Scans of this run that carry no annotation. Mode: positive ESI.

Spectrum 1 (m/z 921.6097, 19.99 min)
<peaks>
(639.355, 2)
(640.359, 1)
(711.377, 1)
(921.611, 100)
</peaks>

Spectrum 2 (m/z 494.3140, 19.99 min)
<peaks>
(89.060, 2)
(133.087, 2)
(177.113, 1)
(309.280, 7)
(310.283, 2)
(494.314, 100)
</peaks>

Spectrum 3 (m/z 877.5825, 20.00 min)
<peaks>
(595.329, 1)
(667.349, 1)
(877.584, 100)
</peaks>

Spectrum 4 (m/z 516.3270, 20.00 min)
<peaks>
(89.060, 1)
(133.086, 1)
(177.112, 1)
(309.279, 6)
(310.283, 1)
(516.326, 100)
</peaks>

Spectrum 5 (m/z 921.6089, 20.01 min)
<peaks>
(639.354, 2)
(640.359, 1)
(711.376, 1)
(921.610, 100)
</peaks>

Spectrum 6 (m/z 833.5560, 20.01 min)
<peaks>
(551.303, 1)
(623.323, 1)
(833.558, 100)
</peaks>

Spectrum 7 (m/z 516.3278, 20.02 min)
<peaks>
(89.060, 1)
(133.087, 1)
(309.280, 7)
(310.283, 2)
(516.327, 100)
</peaks>

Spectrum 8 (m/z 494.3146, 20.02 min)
<peaks>
(89.060, 2)
(133.086, 1)
(177.113, 1)
(309.279, 6)
(310.282, 1)
(494.314, 100)
</peaks>

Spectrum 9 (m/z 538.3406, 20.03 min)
<peaks>
(89.060, 1)
(133.086, 1)
(309.279, 5)
(310.283, 1)
(538.340, 100)
</peaks>

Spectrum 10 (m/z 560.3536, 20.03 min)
<peaks>
(89.060, 1)
(133.086, 1)
(309.279, 6)
(310.283, 2)
(494.314, 1)
(560.353, 100)
</peaks>

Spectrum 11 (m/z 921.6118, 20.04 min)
<peaks>
(639.355, 1)
(711.376, 1)
(921.612, 100)
</peaks>

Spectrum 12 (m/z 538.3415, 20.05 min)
<peaks>
(89.060, 1)
(133.086, 1)
(309.280, 7)
(310.283, 2)
(538.340, 100)
</peaks>

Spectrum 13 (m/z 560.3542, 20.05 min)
<peaks>
(89.060, 1)
(133.086, 1)
(309.280, 6)
(310.283, 1)
(494.314, 1)
(560.353, 100)
</peaks>

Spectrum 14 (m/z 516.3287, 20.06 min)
<peaks>
(89.060, 1)
(133.086, 1)
(309.279, 5)
(310.283, 1)
(516.327, 100)
</peaks>

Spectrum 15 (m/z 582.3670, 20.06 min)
<peaks>
(89.060, 1)
(133.087, 1)
(309.280, 6)
(310.282, 2)
(516.326, 1)
(582.367, 100)
</peaks>

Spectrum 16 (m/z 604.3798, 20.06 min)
<peaks>
(89.060, 1)
(133.086, 1)
(309.279, 5)
(310.283, 1)
(538.339, 2)
(538.842, 1)
(604.379, 100)
</peaks>

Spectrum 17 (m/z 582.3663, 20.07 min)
<peaks>
(89.060, 1)
(133.086, 1)
(309.280, 6)
(310.283, 2)
(516.329, 1)
(582.366, 100)
</peaks>

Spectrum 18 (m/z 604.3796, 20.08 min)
<peaks>
(89.060, 1)
(265.963, 1)
(309.279, 4)
(310.283, 2)
(538.339, 1)
(604.379, 100)
</peaks>

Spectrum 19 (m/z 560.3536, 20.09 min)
<peaks>
(89.060, 1)
(133.086, 1)
(309.278, 5)
(310.282, 1)
(560.353, 100)
</peaks>

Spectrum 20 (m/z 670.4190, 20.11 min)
<peaks>
(226.951, 1)
(265.963, 1)
(309.279, 4)
(604.379, 3)
(604.881, 2)
(670.418, 100)
</peaks>

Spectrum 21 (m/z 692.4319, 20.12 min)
<peaks>
(226.953, 2)
(309.280, 4)
(626.393, 5)
(626.896, 4)
(692.432, 100)
</peaks>

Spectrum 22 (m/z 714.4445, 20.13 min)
<peaks>
(309.278, 3)
(648.404, 7)
(648.909, 4)
(714.444, 100)
</peaks>

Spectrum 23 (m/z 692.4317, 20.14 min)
<peaks>
(90.977, 3)
(226.951, 5)
(309.279, 7)
(626.388, 5)
(692.431, 100)
</peaks>

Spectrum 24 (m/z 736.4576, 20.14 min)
<peaks>
(90.977, 8)
(158.966, 6)
(226.952, 6)
(309.280, 13)
(670.420, 9)
(670.918, 7)
(736.457, 100)
</peaks>

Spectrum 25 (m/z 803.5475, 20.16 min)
<peaks>
(226.952, 4)
(803.548, 100)
</peaks>

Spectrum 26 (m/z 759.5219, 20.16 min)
<peaks>
(226.951, 6)
(617.551, 3)
(759.521, 100)
</peaks>

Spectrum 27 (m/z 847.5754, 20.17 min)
<peaks>
(226.952, 4)
(847.574, 100)
</peaks>

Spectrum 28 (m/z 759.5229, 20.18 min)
<peaks>
(90.977, 3)
(226.952, 5)
(617.552, 2)
(759.523, 100)
</peaks>

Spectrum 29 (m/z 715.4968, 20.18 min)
<peaks>
(226.951, 4)
(715.497, 100)
</peaks>

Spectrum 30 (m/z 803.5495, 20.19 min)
<peaks>
(226.951, 4)
(803.548, 100)
</peaks>

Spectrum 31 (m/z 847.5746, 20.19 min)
<peaks>
(226.952, 3)
(847.575, 100)
</peaks>

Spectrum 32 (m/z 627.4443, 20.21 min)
<peaks>
(559.348, 2)
(625.386, 20)
(625.885, 17)
(627.444, 100)
</peaks>

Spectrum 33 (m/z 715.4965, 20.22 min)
<peaks>
(90.977, 3)
(226.952, 5)
(715.496, 100)
</peaks>

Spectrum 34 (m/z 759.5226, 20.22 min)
<peaks>
(90.977, 5)
(226.952, 7)
(617.547, 5)
(759.522, 100)
</peaks>

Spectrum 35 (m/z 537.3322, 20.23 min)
<peaks>
(87.044, 2)
(129.988, 2)
(265.963, 4)
(309.279, 3)
(537.331, 100)
</peaks>

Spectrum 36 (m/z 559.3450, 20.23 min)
<peaks>
(87.044, 1)
(226.951, 1)
(309.280, 3)
(310.283, 1)
(523.836, 1)
(557.348, 1)
(559.345, 100)
</peaks>

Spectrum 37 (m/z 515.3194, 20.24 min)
<peaks>
(242.926, 1)
(309.279, 3)
(515.319, 100)
</peaks>

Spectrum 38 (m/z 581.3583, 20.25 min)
<peaks>
(87.044, 1)
(242.926, 2)
(309.280, 4)
(310.282, 1)
(515.320, 1)
(579.362, 7)
(581.358, 100)
</peaks>

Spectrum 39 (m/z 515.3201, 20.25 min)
<peaks>
(87.044, 2)
(309.279, 3)
(515.319, 100)
</peaks>

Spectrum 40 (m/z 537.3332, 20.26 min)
<peaks>
(87.045, 1)
(129.988, 1)
(226.952, 1)
(265.964, 2)
(309.279, 3)
(310.282, 1)
(535.334, 1)
(537.332, 100)
</peaks>

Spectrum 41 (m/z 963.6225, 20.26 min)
<peaks>
(226.951, 1)
(681.369, 1)
(963.622, 100)
</peaks>

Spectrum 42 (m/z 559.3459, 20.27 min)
<peaks>
(87.044, 2)
(226.952, 1)
(309.280, 3)
(310.283, 1)
(493.306, 1)
(557.348, 7)
(559.345, 100)
</peaks>

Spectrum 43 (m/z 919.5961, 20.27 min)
<peaks>
(637.344, 1)
(919.596, 100)
</peaks>

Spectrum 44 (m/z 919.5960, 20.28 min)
<peaks>
(90.976, 1)
(226.952, 1)
(637.339, 1)
(709.362, 1)
(919.595, 100)
</peaks>

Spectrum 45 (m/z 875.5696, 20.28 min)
<peaks>
(90.977, 1)
(226.952, 1)
(593.314, 1)
(875.570, 100)
</peaks>

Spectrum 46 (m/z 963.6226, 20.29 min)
<peaks>
(226.951, 1)
(681.365, 1)
(753.390, 1)
(961.639, 2)
(963.622, 100)
</peaks>

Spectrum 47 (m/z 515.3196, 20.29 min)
<peaks>
(242.925, 2)
(309.280, 2)
(515.319, 100)
</peaks>

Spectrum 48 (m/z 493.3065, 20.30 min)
<peaks>
(493.306, 100)
</peaks>

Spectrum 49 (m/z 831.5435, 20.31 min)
<peaks>
(226.953, 1)
(549.288, 1)
(831.543, 100)
</peaks>

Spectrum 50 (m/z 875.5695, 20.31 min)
<peaks>
(226.953, 1)
(265.963, 1)
(593.314, 1)
(873.588, 1)
(875.570, 100)
</peaks>

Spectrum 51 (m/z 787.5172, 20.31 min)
<peaks>
(195.002, 1)
(226.952, 1)
(787.517, 100)
</peaks>

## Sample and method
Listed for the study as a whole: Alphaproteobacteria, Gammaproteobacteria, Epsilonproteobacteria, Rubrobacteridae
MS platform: maXis
Extract: acetone extract of biomass
Material: bacterial cells
Method: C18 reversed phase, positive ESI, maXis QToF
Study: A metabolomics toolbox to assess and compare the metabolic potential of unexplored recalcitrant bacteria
